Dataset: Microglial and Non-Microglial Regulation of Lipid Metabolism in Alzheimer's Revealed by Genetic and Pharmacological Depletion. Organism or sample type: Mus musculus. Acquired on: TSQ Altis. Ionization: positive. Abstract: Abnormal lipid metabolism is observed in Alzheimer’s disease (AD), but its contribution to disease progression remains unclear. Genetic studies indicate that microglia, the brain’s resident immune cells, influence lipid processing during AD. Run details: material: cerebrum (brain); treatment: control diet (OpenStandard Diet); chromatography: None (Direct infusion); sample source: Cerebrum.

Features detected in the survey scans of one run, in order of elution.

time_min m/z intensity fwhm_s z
0.05 601.0 1.1e5 6 -
0.05 728.2 7.6e4 7 -
0.09 666.9 1.2e5 4 -
0.10 610.4 1.2e5 8 -
0.10 588.6 5.0e4 3 -
0.10 824.7 4.8e4 5 -
0.11 506.9 1.2e5 7 -
0.12 592.7 1.6e5 7 -
0.14 768.6 6.2e4 5 -
0.15 599.3 3.6e5 6 1
0.15 516.0 1.4e5 4 -
0.15 558.6 7.5e4 7 -
0.15 776.8 5.6e4 4 -
0.16 634.8 1.8e5 7 -
0.16 555.9 1.5e5 9 -
0.16 598.6 1.3e5 6 -
0.16 525.9 9.2e4 7 -
0.16 653.7 9.0e4 5 -
0.16 842.9 6.2e4 6 -
0.16 772.6 5.3e4 7 -
0.17 535.5 3.5e5 8 -
0.17 603.5 1.1e5 6 -
0.17 671.8 5.4e4 10 -
0.19 515.3 1.6e5 4 -
0.19 770.0 3.9e4 4 -
0.20 499.7 1.4e5 6 -
0.20 821.7 4.8e4 4 -
0.21 527.2 1.4e5 3 -
0.21 521.6 1.1e5 7 -
0.22 661.9 1.1e5 8 -
0.22 701.9 6.6e4 4 -
0.22 766.9 5.2e4 6 -
0.23 561.0 4.4e5 13 -
0.23 503.3 1.1e5 8 -
0.23 688.9 6.5e4 4 -
0.23 770.8 4.9e4 4 -
0.25 540.3 1.1e5 7 -
0.25 725.7 3.5e4 7 -
0.26 742.1 5.5e4 10 -
